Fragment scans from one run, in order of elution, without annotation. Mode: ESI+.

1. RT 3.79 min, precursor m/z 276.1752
67.0549 = 54 / 69.0705 = 43 / 71.0496 = 42 / 81.0704 = 85 / 91.0548 = 55 / 93.0704 = 60 / 95.0860 = 64 / 99.0445 = 83 / 105.0702 = 59 / 106.0738 = 45 / 107.0860 = 80 / 108.0891 = 53 / 109.1018 = 62 / 110.1050 = 44 / 119.0858 = 63 / 120.0892 = 50 / 121.1014 = 42 / 123.0808 = 73 / 124.0839 = 50 / 125.0965 = 46 / 134.1046 = 52 / 135.0807 = 81 / 135.1170 = 42 / 136.0842 = 84 / 136.1200 = 50 / 147.1167 = 46 / 148.1211 = 60 / 149.0961 = 100 / 150.0996 = 100 / 160.1104 = 74 / 162.0900 = 63 / 177.1147 = 96 / 190.1309 = 44 / 200.1516 = 47 / 218.1620 = 41 / 258.1917 = 88

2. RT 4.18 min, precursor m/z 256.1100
55.0550 = 47 / 67.0550 = 69 / 69.0344 = 48 / 69.0706 = 49 / 70.1033 = 39 / 71.0498 = 35 / 71.0863 = 61 / 79.0548 = 41 / 81.0706 = 69 / 83.0497 = 29 / 83.0861 = 30 / 84.0813 = 39 / 85.0653 = 39 / 86.0605 = 73 / 87.0448 = 29 / 93.0705 = 48 / 95.0496 = 35 / 95.0860 = 75 / 97.0653 = 42 / 99.0444 = 31 / 105.0703 = 32 / 107.0858 = 59 / 109.0651 = 35 / 109.1015 = 34 / 112.0760 = 100 / 136.1209 = 33 / 137.0962 = 32 / 140.0706 = 32 / 155.1071 = 50 / 170.0897 = 44 / 182.1540 = 30 / 210.1478 = 83 / 213.0544 = 45 / 238.1460 = 54 / 238.1849 = 29 / 241.0503 = 32

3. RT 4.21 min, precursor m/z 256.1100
55.0550 = 56 / 57.0705 = 38 / 67.0550 = 55 / 69.0340 = 42 / 69.0705 = 44 / 70.1025 = 30 / 71.0497 = 43 / 71.0862 = 50 / 79.0547 = 49 / 81.0705 = 84 / 83.0862 = 45 / 84.0811 = 60 / 85.0652 = 35 / 86.0606 = 38 / 87.0445 = 44 / 91.0547 = 44 / 93.0703 = 77 / 95.0859 = 66 / 97.0652 = 34 / 98.0603 = 35 / 99.0443 = 30 / 107.0859 = 50 / 109.0650 = 40 / 112.0757 = 100 / 140.0706 = 77 / 155.1068 = 40 / 158.0816 = 61 / 169.0859 = 32 / 170.0899 = 41 / 185.0599 = 33 / 213.0538 = 57 / 238.1460 = 76 / 238.1819 = 53 / 238.2169 = 43 / 241.0486 = 33 / 256.1070 = 44

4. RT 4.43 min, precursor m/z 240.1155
53.0394 = 3 / 59.0499 = 11 / 60.0531 = 4 / 95.0496 = 6 / 96.0527 = 4 / 105.0338 = 89 / 106.0371 = 100 / 163.0752 = 30 / 164.0787 = 91 / 194.1539 = 2 / 222.1491 = 4

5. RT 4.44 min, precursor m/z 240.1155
53.0393 = 3 / 59.0499 = 12 / 60.0532 = 4 / 95.0495 = 5 / 96.0528 = 4 / 105.0338 = 89 / 106.0371 = 100 / 163.0753 = 28 / 164.0787 = 91 / 222.1498 = 3

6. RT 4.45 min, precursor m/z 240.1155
53.0394 = 2 / 59.0499 = 13 / 60.0532 = 3 / 95.0496 = 5 / 96.0528 = 4 / 105.0338 = 92 / 106.0372 = 100 / 163.0753 = 29 / 164.0787 = 97 / 222.1488 = 2

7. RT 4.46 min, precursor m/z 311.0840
55.0550 = 40 / 67.0548 = 56 / 69.0341 = 41 / 69.0705 = 31 / 71.0497 = 46 / 79.0547 = 43 / 81.0704 = 77 / 83.0496 = 38 / 85.0653 = 35 / 91.0546 = 34 / 93.0703 = 79 / 95.0496 = 39 / 95.0859 = 78 / 97.0652 = 34 / 99.0445 = 52 / 99.0808 = 38 / 105.0702 = 62 / 107.0858 = 92 / 109.0650 = 46 / 109.1014 = 50 / 119.0856 = 56 / 121.1014 = 43 / 123.0806 = 68 / 125.0962 = 100 / 127.1118 = 47 / 133.1012 = 37 / 137.0598 = 45 / 149.0960 = 36 / 155.1065 = 36 / 193.1586 = 37 / 211.1690 = 34 / 275.2002 = 73 / 279.1008 = 32 / 293.1745 = 37 / 293.2100 = 73 / 311.0868 = 54

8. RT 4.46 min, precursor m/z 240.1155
53.0394 = 3 / 59.0499 = 14 / 60.0532 = 4 / 81.0704 = 2 / 95.0494 = 5 / 96.0529 = 4 / 105.0338 = 85 / 106.0371 = 100 / 163.0753 = 29 / 164.0787 = 95 / 222.1487 = 5

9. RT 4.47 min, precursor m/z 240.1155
53.0394 = 3 / 59.0499 = 18 / 60.0532 = 7 / 67.0549 = 2 / 79.0549 = 2 / 81.0705 = 3 / 86.0605 = 2 / 95.0494 = 6 / 96.0530 = 5 / 105.0339 = 94 / 106.0372 = 100 / 163.0754 = 27 / 164.0788 = 99 / 194.1542 = 3 / 197.0594 = 2 / 222.1498 = 5

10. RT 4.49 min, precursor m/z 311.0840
55.0550 = 41 / 67.0549 = 57 / 69.0341 = 47 / 69.0705 = 31 / 71.0497 = 47 / 79.0548 = 44 / 81.0704 = 77 / 83.0496 = 40 / 91.0546 = 30 / 93.0703 = 80 / 95.0496 = 34 / 95.0859 = 73 / 97.0651 = 31 / 99.0443 = 47 / 99.0809 = 41 / 105.0702 = 67 / 107.0858 = 91 / 109.0650 = 42 / 109.1015 = 52 / 119.0856 = 46 / 121.1014 = 46 / 123.0807 = 54 / 125.0962 = 100 / 127.1119 = 45 / 133.1012 = 38 / 137.0598 = 48 / 149.0961 = 41 / 155.1066 = 36 / 189.1276 = 30 / 193.1590 = 36 / 211.1690 = 32 / 251.1063 = 31 / 275.2003 = 80 / 293.1744 = 41 / 293.2102 = 83 / 311.0868 = 48

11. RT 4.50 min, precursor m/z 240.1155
53.0393 = 3 / 55.0551 = 2 / 57.0342 = 2 / 59.0499 = 56 / 60.0532 = 15 / 81.0705 = 3 / 86.0606 = 3 / 95.0497 = 6 / 96.0530 = 5 / 105.0338 = 91 / 106.0372 = 98 / 163.0753 = 33 / 164.0788 = 100 / 194.1544 = 3 / 197.0595 = 2 / 222.1217 = 2 / 222.1499 = 4

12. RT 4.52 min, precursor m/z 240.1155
53.0394 = 3 / 57.0342 = 4 / 59.0499 = 98 / 60.0532 = 30 / 95.0496 = 5 / 96.0528 = 4 / 105.0338 = 89 / 106.0372 = 98 / 117.0913 = 3 / 118.0947 = 2 / 163.0753 = 32 / 164.0788 = 100 / 222.1495 = 2

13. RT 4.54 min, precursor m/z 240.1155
57.0342 = 4 / 59.0499 = 100 / 60.0532 = 31 / 95.0495 = 5 / 96.0529 = 3 / 105.0338 = 82 / 106.0371 = 92 / 117.0912 = 3 / 118.0946 = 3 / 163.0753 = 31 / 164.0788 = 97

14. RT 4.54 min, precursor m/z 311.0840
55.0550 = 47 / 67.0549 = 49 / 69.0342 = 45 / 69.0705 = 31 / 71.0498 = 41 / 79.0548 = 51 / 81.0704 = 87 / 83.0497 = 31 / 85.0652 = 32 / 91.0546 = 31 / 93.0703 = 68 / 95.0495 = 34 / 95.0860 = 59 / 97.0652 = 32 / 99.0445 = 40 / 99.0809 = 34 / 105.0703 = 54 / 107.0859 = 91 / 109.0651 = 41 / 109.1014 = 50 / 111.0806 = 33 / 119.0858 = 48 / 121.1015 = 36 / 123.0806 = 53 / 125.0962 = 100 / 127.1119 = 33 / 133.1013 = 35 / 137.0598 = 47 / 149.0961 = 34 / 155.1066 = 31 / 167.0703 = 52 / 193.1590 = 32 / 275.2001 = 69 / 293.1747 = 31 / 293.2106 = 91 / 311.0871 = 40

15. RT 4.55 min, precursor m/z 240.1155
57.0343 = 4 / 59.0499 = 93 / 60.0532 = 28 / 95.0496 = 5 / 96.0528 = 3 / 105.0338 = 82 / 106.0372 = 90 / 117.0912 = 4 / 118.0943 = 3 / 163.0753 = 32 / 164.0787 = 100 / 222.1494 = 2

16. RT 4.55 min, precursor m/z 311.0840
55.0550 = 46 / 67.0549 = 57 / 69.0341 = 46 / 71.0498 = 50 / 79.0548 = 50 / 81.0704 = 80 / 91.0546 = 38 / 93.0703 = 71 / 95.0496 = 36 / 95.0859 = 69 / 97.0651 = 32 / 99.0445 = 52 / 99.0808 = 37 / 105.0703 = 58 / 107.0859 = 95 / 109.0650 = 39 / 109.1014 = 52 / 111.0806 = 34 / 119.0858 = 50 / 121.1013 = 38 / 123.0806 = 62 / 125.0962 = 95 / 127.1119 = 37 / 133.1012 = 38 / 137.0598 = 47 / 147.1169 = 34 / 149.0962 = 41 / 155.1064 = 33 / 167.0702 = 33 / 189.1275 = 32 / 193.1587 = 34 / 211.1690 = 38 / 275.2000 = 67 / 293.1747 = 36 / 293.2104 = 100 / 311.0871 = 41

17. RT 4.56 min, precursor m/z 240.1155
53.0393 = 3 / 57.0342 = 4 / 59.0499 = 94 / 60.0532 = 29 / 79.0547 = 2 / 91.0546 = 2 / 95.0496 = 5 / 96.0527 = 4 / 105.0338 = 87 / 106.0372 = 93 / 117.0912 = 3 / 163.0752 = 29 / 164.0787 = 100 / 194.1545 = 3 / 197.0596 = 2 / 222.1480 = 3

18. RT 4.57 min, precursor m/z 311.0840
55.0550 = 39 / 67.0549 = 49 / 69.0341 = 42 / 69.0705 = 30 / 71.0498 = 52 / 79.0548 = 43 / 81.0704 = 80 / 85.0653 = 37 / 91.0546 = 36 / 93.0703 = 79 / 95.0496 = 37 / 95.0859 = 69 / 97.0652 = 35 / 99.0444 = 52 / 99.0809 = 41 / 105.0702 = 62 / 107.0858 = 94 / 109.0651 = 40 / 109.1015 = 51 / 119.0857 = 51 / 121.1013 = 43 / 123.0806 = 66 / 125.0962 = 100 / 127.1118 = 46 / 133.1013 = 41 / 137.0597 = 43 / 147.1170 = 32 / 149.0961 = 35 / 151.1117 = 32 / 155.1067 = 36 / 193.1586 = 42 / 211.1690 = 47 / 257.1895 = 30 / 275.2003 = 91 / 293.2108 = 96 / 311.0869 = 39

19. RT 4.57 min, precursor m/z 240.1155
57.0343 = 3 / 59.0499 = 87 / 60.0532 = 25 / 67.0550 = 2 / 69.0707 = 2 / 79.0548 = 3 / 81.0704 = 2 / 95.0496 = 7 / 96.0528 = 4 / 105.0339 = 82 / 106.0372 = 94 / 106.0735 = 2 / 117.0913 = 3 / 123.0443 = 3 / 124.0759 = 2 / 154.0940 = 2 / 163.0754 = 31 / 164.0788 = 100 / 194.1547 = 3 / 197.0594 = 3 / 222.1210 = 2 / 222.1504 = 5

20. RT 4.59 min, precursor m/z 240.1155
53.0395 = 2 / 55.0552 = 3 / 57.0342 = 3 / 59.0499 = 78 / 60.0532 = 27 / 67.0548 = 3 / 79.0549 = 3 / 81.0705 = 4 / 86.0605 = 3 / 92.0583 = 2 / 93.0703 = 3 / 95.0495 = 6 / 95.0860 = 3 / 96.0529 = 4 / 98.0606 = 2 / 105.0338 = 82 / 106.0372 = 90 / 107.0859 = 2 / 109.0650 = 2 / 109.1015 = 2 / 118.0940 = 2 / 123.0443 = 3 / 124.0759 = 3 / 154.1230 = 3 / 163.0753 = 29 / 164.0788 = 100 / 194.1537 = 3 / 197.0594 = 4 / 222.1504 = 10

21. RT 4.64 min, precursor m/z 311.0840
55.0550 = 36 / 67.0549 = 50 / 69.0341 = 44 / 71.0498 = 41 / 79.0548 = 42 / 81.0704 = 69 / 85.0652 = 32 / 91.0546 = 30 / 93.0703 = 68 / 95.0496 = 32 / 95.0859 = 72 / 97.0652 = 36 / 99.0444 = 38 / 99.0807 = 35 / 105.0702 = 57 / 107.0858 = 97 / 109.0650 = 39 / 109.1014 = 47 / 119.0857 = 43 / 121.1014 = 42 / 123.0806 = 59 / 125.0962 = 100 / 127.1118 = 36 / 133.1013 = 40 / 137.0598 = 43 / 147.1168 = 30 / 149.0961 = 48 / 151.1118 = 33 / 155.1067 = 30 / 193.1588 = 38 / 211.1691 = 39 / 275.1645 = 35 / 275.2004 = 76 / 293.1746 = 47 / 293.2107 = 86 / 311.0879 = 35

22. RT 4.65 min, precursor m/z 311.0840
55.0550 = 37 / 67.0549 = 50 / 69.0341 = 42 / 69.0705 = 35 / 71.0497 = 40 / 79.0548 = 45 / 81.0704 = 80 / 85.0653 = 40 / 91.0546 = 36 / 93.0703 = 72 / 95.0860 = 76 / 97.0652 = 37 / 99.0445 = 46 / 99.0808 = 37 / 105.0702 = 61 / 107.0858 = 99 / 109.0651 = 42 / 109.1015 = 49 / 119.0857 = 55 / 121.1013 = 42 / 123.0806 = 74 / 125.0962 = 100 / 127.1119 = 41 / 133.1013 = 47 / 137.0597 = 46 / 147.1169 = 38 / 149.0962 = 47 / 151.1118 = 35 / 155.1068 = 39 / 193.1588 = 43 / 211.1692 = 41 / 275.1644 = 35 / 275.2003 = 83 / 293.1747 = 51 / 293.2108 = 100 / 311.0883 = 36

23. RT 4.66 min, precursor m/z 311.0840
55.0550 = 40 / 67.0549 = 57 / 69.0341 = 45 / 69.0705 = 35 / 71.0497 = 38 / 79.0548 = 50 / 81.0704 = 84 / 91.0547 = 36 / 93.0703 = 82 / 95.0859 = 92 / 99.0444 = 47 / 99.0809 = 40 / 105.0703 = 61 / 107.0858 = 99 / 109.0650 = 37 / 109.1014 = 50 / 119.0857 = 54 / 121.1013 = 48 / 123.0806 = 67 / 125.0962 = 100 / 127.1119 = 41 / 133.1013 = 47 / 137.0598 = 45 / 147.1168 = 39 / 149.0961 = 47 / 155.1065 = 39 / 165.1274 = 35 / 193.1588 = 33 / 211.1688 = 40 / 251.1065 = 39 / 275.1644 = 38 / 275.2004 = 92 / 279.1008 = 33 / 293.1746 = 50 / 293.2108 = 94 / 311.0874 = 35

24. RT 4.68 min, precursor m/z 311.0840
55.0550 = 41 / 67.0549 = 52 / 69.0341 = 48 / 69.0705 = 37 / 71.0497 = 43 / 79.0548 = 44 / 81.0704 = 76 / 91.0546 = 35 / 93.0703 = 76 / 95.0496 = 34 / 95.0859 = 82 / 97.0653 = 35 / 99.0445 = 45 / 99.0808 = 40 / 105.0702 = 62 / 107.0858 = 89 / 109.0651 = 44 / 109.1015 = 53 / 119.0857 = 47 / 121.1014 = 39 / 123.0806 = 72 / 125.0962 = 100 / 127.1118 = 35 / 133.1012 = 36 / 137.0598 = 45 / 149.0962 = 40 / 155.1067 = 35 / 189.1275 = 33 / 193.1588 = 32 / 251.1064 = 33 / 275.1643 = 33 / 275.2000 = 85 / 279.1008 = 34 / 293.1744 = 44 / 293.2104 = 88 / 311.0873 = 40

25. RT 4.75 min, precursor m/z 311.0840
55.0550 = 48 / 67.0549 = 63 / 69.0341 = 56 / 71.0498 = 43 / 79.0548 = 49 / 81.0704 = 88 / 85.0653 = 40 / 93.0703 = 87 / 95.0497 = 40 / 95.0860 = 100 / 97.0652 = 48 / 99.0444 = 52 / 99.0808 = 44 / 105.0702 = 57 / 107.0859 = 94 / 109.0651 = 64 / 109.1014 = 50 / 111.0808 = 42 / 119.0858 = 59 / 121.1014 = 39 / 123.0806 = 99 / 125.0962 = 97 / 127.1119 = 43 / 131.0856 = 38 / 133.1014 = 44 / 137.0599 = 67 / 149.0961 = 41 / 151.1115 = 38 / 155.1067 = 38 / 251.1064 = 51 / 275.1645 = 58 / 275.2005 = 77 / 279.1016 = 47 / 293.1747 = 53 / 293.2110 = 83 / 311.0873 = 51

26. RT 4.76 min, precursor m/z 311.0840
55.0550 = 44 / 67.0549 = 59 / 69.0342 = 45 / 71.0498 = 44 / 79.0548 = 45 / 81.0705 = 86 / 91.0548 = 38 / 93.0704 = 79 / 95.0496 = 46 / 95.0860 = 92 / 97.0652 = 49 / 99.0445 = 58 / 99.0809 = 39 / 105.0703 = 70 / 107.0859 = 89 / 109.0651 = 52 / 109.1015 = 57 / 111.0807 = 37 / 119.0859 = 50 / 121.1014 = 47 / 123.0806 = 81 / 125.0963 = 100 / 127.1121 = 49 / 133.1012 = 48 / 135.0804 = 35 / 137.0600 = 65 / 147.1167 = 37 / 149.0960 = 38 / 155.1067 = 42 / 251.1066 = 42 / 275.1647 = 52 / 275.2006 = 83 / 279.1012 = 43 / 293.1747 = 74 / 293.2108 = 74 / 311.0883 = 45

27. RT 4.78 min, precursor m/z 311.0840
55.0550 = 54 / 67.0549 = 67 / 69.0341 = 41 / 69.0706 = 39 / 71.0498 = 52 / 79.0549 = 51 / 81.0704 = 94 / 91.0547 = 47 / 93.0704 = 89 / 95.0496 = 44 / 95.0860 = 83 / 97.0652 = 50 / 99.0446 = 56 / 99.0809 = 46 / 105.0703 = 67 / 107.0859 = 100 / 109.0652 = 56 / 109.1015 = 50 / 119.0857 = 57 / 121.1014 = 41 / 123.0806 = 77 / 125.0600 = 40 / 125.0963 = 86 / 127.1119 = 57 / 131.0857 = 37 / 133.1013 = 47 / 137.0599 = 63 / 149.0962 = 46 / 155.1066 = 55 / 251.1064 = 39 / 275.1642 = 41 / 275.2001 = 83 / 279.1015 = 44 / 293.1746 = 79 / 293.2106 = 89 / 311.0874 = 44

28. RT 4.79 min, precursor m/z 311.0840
55.0550 = 52 / 67.0549 = 57 / 69.0341 = 38 / 69.0705 = 40 / 71.0498 = 46 / 79.0547 = 48 / 81.0704 = 88 / 91.0546 = 40 / 93.0703 = 78 / 95.0496 = 48 / 95.0859 = 79 / 97.0652 = 38 / 99.0444 = 49 / 99.0808 = 43 / 105.0702 = 68 / 107.0859 = 100 / 109.0651 = 42 / 109.1014 = 58 / 111.0807 = 38 / 119.0857 = 57 / 121.1014 = 49 / 123.0806 = 77 / 125.0962 = 88 / 127.1119 = 58 / 133.1012 = 41 / 137.0599 = 52 / 147.1169 = 37 / 149.0961 = 41 / 155.1065 = 58 / 251.1065 = 36 / 275.1644 = 44 / 275.2005 = 89 / 279.1006 = 39 / 293.1744 = 64 / 293.2107 = 94 / 311.0877 = 37

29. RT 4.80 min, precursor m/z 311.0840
55.0550 = 45 / 67.0549 = 61 / 69.0341 = 41 / 69.0706 = 36 / 71.0497 = 48 / 79.0548 = 44 / 81.0704 = 83 / 91.0547 = 37 / 93.0703 = 79 / 95.0496 = 35 / 95.0860 = 86 / 97.0653 = 42 / 99.0445 = 64 / 99.0808 = 43 / 105.0702 = 63 / 107.0858 = 92 / 109.0652 = 45 / 109.1014 = 50 / 119.0858 = 60 / 121.1013 = 44 / 123.0807 = 76 / 125.0963 = 97 / 127.1119 = 57 / 131.0856 = 36 / 133.1013 = 42 / 135.0806 = 34 / 137.0597 = 41 / 149.0961 = 42 / 155.1067 = 50 / 189.1276 = 34 / 257.1896 = 36 / 275.2003 = 100 / 279.1013 = 34 / 293.1744 = 61 / 293.2107 = 94 / 311.0865 = 37

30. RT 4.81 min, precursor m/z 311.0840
55.0550 = 49 / 67.0549 = 65 / 69.0341 = 49 / 69.0705 = 40 / 71.0498 = 56 / 79.0548 = 48 / 81.0704 = 91 / 83.0497 = 37 / 85.0653 = 38 / 91.0547 = 37 / 93.0703 = 83 / 95.0495 = 41 / 95.0859 = 88 / 97.0652 = 40 / 99.0445 = 63 / 99.0809 = 43 / 105.0702 = 63 / 107.0859 = 92 / 109.0651 = 51 / 109.1014 = 57 / 119.0858 = 56 / 121.1014 = 47 / 123.0807 = 84 / 125.0962 = 100 / 127.1118 = 60 / 131.0856 = 37 / 133.1012 = 44 / 137.0597 = 46 / 149.0962 = 49 / 155.1067 = 52 / 165.1275 = 41 / 189.1274 = 36 / 193.1590 = 39 / 275.2006 = 90 / 293.1747 = 58 / 293.2108 = 93

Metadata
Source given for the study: chemicals
Acquired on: Q Exactive Plus
Dose: 1 uM
Time: 45 min
Material: carnitine
Setting: Bench surface
Data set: Swabbing Project Massive Documents data
